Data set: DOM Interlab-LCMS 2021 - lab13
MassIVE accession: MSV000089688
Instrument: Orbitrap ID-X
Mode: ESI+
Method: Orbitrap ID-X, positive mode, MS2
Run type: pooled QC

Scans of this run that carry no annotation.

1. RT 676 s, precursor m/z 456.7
287.4  100; 173.5  46
173.5  14; 288.4  12
275.4  8; 456.7  7

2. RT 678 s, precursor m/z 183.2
142.1  100; 119.1  65
114.1  59; 155.1  43
60.0  30; 132.1  22
73.0  14; 57.0  9
183.2  9; 183.4  9
183.2  7; 160.1  6
173.5  6

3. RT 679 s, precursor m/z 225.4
141.1  100; 118.1  82
140.1  55; 185.2  50
225.4  49; 162.1  34
117.1  30; 225.4  18
114.1  16; 155.1  15
100.2  15; 144.1  10
173.5  9; 93.2  8
61.1  8; 182.2  8
94.2  7; 180.2  7
83.2  7; 166.2  6
183.2  6; 122.2  5
126.1  4; 143.3  4

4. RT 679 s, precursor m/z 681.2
664.1  100; 495.8  91
608.0  71; 665.1  62
551.9  52; 496.8  39
609.0  27; 439.6  27
552.9  25; 173.5  16
440.6  11; 173.5  8
383.5  6; 576.3  6
431.0  5; 593.4  5
423.1  5; 107.8  5
533.7  5; 372.5  5
94.8  5; 165.5  5
228.5  5; 266.3  5
171.5  4; 168.7  4

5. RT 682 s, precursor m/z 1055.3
173.5  100; 239.3  16
299.4  15; 300.4  8
356.4  8; 359.4  7
240.3  7; 285.3  7
465.8  6; 620.7  6
190.3  6; 384.2  6
167.2  6; 325.9  6
355.4  5; 455.4  5
180.5  5; 452.1  5
334.0  5; 202.0  5
182.3  5; 156.4  4
158.5  4; 177.7  4

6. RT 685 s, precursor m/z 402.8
283.5  100; 402.8  52
284.5  14; 173.5  8

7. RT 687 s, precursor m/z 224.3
114.1  100; 142.1  47
224.4  30; 93.2  22
160.1  22; 155.1  20
132.1  17; 183.2  16
165.2  15; 98.1  9
121.2  9; 57.0  9
79.1  6; 73.0  6
91.0  5; 156.1  4
58.1  4

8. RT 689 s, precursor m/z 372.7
372.7  100; 283.5  37
116.2  25; 93.1  14
75.1  9; 173.5  7
284.5  6; 120.2  5
97.4  2; 142.5  2
199.9  2; 177.8  2
76.0  2; 251.5  2
189.6  2; 64.9  2

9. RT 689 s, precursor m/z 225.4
118.1  100; 162.1  44
141.1  38; 225.4  33
117.1  27; 140.1  21
185.2  21; 144.1  21
100.1  17; 114.1  15
99.1  10; 225.4  10
100.2  9; 142.1  5
166.2  4

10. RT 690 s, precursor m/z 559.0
89.1  100; 133.2  73
541.9  52; 559.0  36
177.3  25; 542.9  24
173.5  23; 85.2  21
173.5  13; 130.2  10
117.2  8; 132.1  8
87.1  7; 415.7  7
221.5  7; 524.3  7
149.1  7; 310.0  7
92.0  6; 337.8  6
106.3  6; 274.2  6
73.1  6; 519.9  6
170.0  6

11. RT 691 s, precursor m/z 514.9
89.1  100; 497.9  74
133.2  68; 514.9  41
173.5  35; 173.5  28
498.9  28; 71.2  27
177.3  21; 85.2  21
371.6  18; 215.4  14
130.2  12; 259.5  10
134.2  8; 90.2  6
221.4  6; 127.3  6
171.3  5

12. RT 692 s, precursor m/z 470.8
89.1  100; 453.8  85
133.2  68; 173.5  38
71.2  30; 177.3  30
327.5  23; 454.8  22
85.2  21; 470.8  19
215.4  14; 130.2  12
259.5  11; 173.5  8
239.4  5; 283.5  5
221.4  5; 73.1  4
295.9  4
